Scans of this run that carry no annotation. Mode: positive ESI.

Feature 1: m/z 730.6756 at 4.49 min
237.1346 [707]
244.1271 [476]
277.1553 [591]
284.1974 [646]
308.2071 [428]
341.2152 [387]
398.1414 [347]
449.2164 [381]
466.2383 [462]
501.2812 [401]
537.3127 [673]
565.3079 [489]
583.3143 [911]
686.3593 [999]
687.3676 [428]
688.3578 [374]
728.3835 [537]

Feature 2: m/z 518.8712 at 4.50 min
147.1134 [134]
173.0922 [417]
173.1281 [164]
174.0939 [80]
195.1490 [81]
197.1281 [386]
201.1230 [243]
225.1230 [102]
240.1338 [108]
245.1290 [78]
260.1993 [75]
276.1718 [116]
277.1568 [99]
294.1805 [999]
295.1852 [190]
304.1659 [127]
320.1601 [299]
321.1622 [94]
348.1894 [78]
372.1966 [102]
387.2005 [128]
500.2501 [93]

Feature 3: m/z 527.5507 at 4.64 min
166.0634 [26]
176.0811 [35]
183.1494 [26]
197.1271 [55]
201.1204 [30]
211.1429 [42]
213.1245 [68]
221.1033 [506]
222.1083 [49]
249.0981 [999]
250.1002 [149]
257.1346 [26]
268.1515 [27]
279.1700 [111]
300.1915 [37]
304.1380 [25]
328.2196 [25]
368.1701 [47]
369.1769 [29]
396.1659 [277]
397.1696 [69]
414.1775 [63]
415.1767 [25]

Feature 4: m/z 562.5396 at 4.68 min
187.1082 [999]
188.1125 [153]
201.1242 [110]
203.1034 [64]
213.1251 [67]
217.1332 [58]
229.1183 [310]
229.1531 [87]
230.1189 [73]
233.1651 [74]
235.1061 [78]
245.1281 [63]
247.1127 [73]
253.1210 [65]
261.1628 [67]
270.1736 [55]
277.1564 [81]
279.1311 [73]
286.1747 [56]
294.1415 [84]
326.1705 [65]
330.1810 [96]
334.1765 [384]
335.1789 [152]
348.1884 [64]
350.1707 [88]
350.2019 [56]
358.1746 [81]
376.1849 [163]
377.1844 [55]
385.1967 [62]
388.1535 [59]
448.2199 [65]
559.2974 [81]

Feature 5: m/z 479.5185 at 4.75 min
217.1555 [225]
218.0812 [51]
219.1345 [86]
233.1298 [68]
233.1642 [191]
234.1705 [89]
235.1074 [999]
236.1105 [179]
249.1230 [49]
261.1591 [137]
263.1026 [686]
264.1071 [82]
265.1111 [65]
267.1329 [66]
288.2016 [48]
316.1617 [63]
330.2038 [57]
362.1721 [113]

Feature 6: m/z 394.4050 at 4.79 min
172.0744 [36]
176.0717 [37]
189.1027 [83]
217.0981 [32]
218.0817 [127]
219.0832 [32]
235.1079 [999]
236.1110 [162]
237.1099 [27]
245.0905 [43]
249.0959 [22]
263.1033 [24]
279.1703 [57]
280.1797 [20]

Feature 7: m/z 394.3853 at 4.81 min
176.0715 [38]
189.1016 [121]
201.1215 [36]
217.0960 [50]
218.0804 [145]
229.1209 [26]
235.1080 [999]
236.1100 [132]
245.0902 [28]
263.1017 [52]
279.1272 [26]
279.1694 [60]
326.1809 [38]
337.1809 [29]
341.8770 [42]
378.2370 [57]

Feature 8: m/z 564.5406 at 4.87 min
169.1334 [188]
197.1286 [460]
199.1826 [60]
205.0967 [262]
206.1005 [69]
215.1428 [63]
219.1484 [70]
233.1288 [855]
233.1641 [80]
234.1308 [150]
247.1439 [64]
261.1230 [759]
261.1602 [86]
262.1264 [120]
263.1307 [50]
279.1324 [117]
300.1866 [75]
318.1811 [99]
350.1750 [76]
351.1695 [72]
360.1906 [209]
361.1932 [66]
368.1596 [920]
369.1657 [165]
378.2053 [80]
465.2133 [999]
466.2163 [282]

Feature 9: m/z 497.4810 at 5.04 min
166.0866 [47]
207.1128 [181]
217.1337 [999]
218.1375 [334]
225.1017 [70]
235.1067 [211]
245.1278 [472]
246.1336 [100]
253.1183 [307]
254.1228 [63]
263.1029 [48]
294.1451 [49]
314.1496 [68]
332.1611 [282]
333.1613 [53]
358.2717 [46]
374.1980 [54]
377.9848 [57]
378.2380 [108]
379.2421 [72]
382.1725 [48]
400.1869 [102]
401.1872 [50]
401.2094 [52]
409.2262 [74]
427.2566 [92]
439.2389 [47]
481.2511 [48]
489.7485 [48]

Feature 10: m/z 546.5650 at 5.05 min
169.0974 [116]
187.1080 [999]
188.1126 [86]
197.1302 [56]
205.0966 [51]
219.1495 [660]
220.1536 [133]
237.1215 [83]
245.1290 [72]
247.1440 [794]
248.1468 [152]
249.1225 [48]
272.1743 [216]
300.1907 [235]
301.1934 [66]
315.2055 [75]
320.1272 [53]
334.1751 [335]
335.1794 [90]
342.1825 [56]
342.2146 [66]
360.2247 [67]

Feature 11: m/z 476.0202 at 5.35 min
166.0866 [49]
183.1496 [81]
185.1649 [85]
188.0685 [61]
197.1292 [135]
211.1442 [66]
213.1229 [88]
217.1329 [55]
219.1485 [412]
220.1519 [83]
229.1164 [36]
229.1551 [999]
230.1576 [128]
245.1310 [60]
247.1444 [185]
248.1482 [60]
263.1390 [223]
265.1544 [66]
279.1724 [55]
283.1442 [69]
284.1454 [59]
313.1534 [52]
362.2046 [68]
376.2232 [81]

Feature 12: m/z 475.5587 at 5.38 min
217.1343 [44]
219.1497 [216]
220.1542 [36]
229.1545 [999]
230.1577 [159]
245.1295 [46]
247.1436 [70]
263.1376 [21]
283.1445 [45]
329.1487 [23]
376.2216 [41]
377.2253 [24]

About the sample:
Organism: Sorangium cellulosum
MS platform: maXis 4G
Study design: Method development for SPL-MS2, a data acquisition approach for LC-MS2 of myxobacterial extracts, compared with standard auto-MS2. Two Sorangium cellulosum strains were grown in several media, and extracts pooled from three biological replicates were measured in technical triplicate, together with medium blanks.
Strain: So ce38
Medium: M medium
Method: auto-MS2
Extract: culture extract
Study: Sorangium cellulosum So ce38 and So ceGT47, various media, auto-MS2 and SPL-MS2
Keywords: myxobacteria, Sorangium cellulosum, SPL-MS2
Accession: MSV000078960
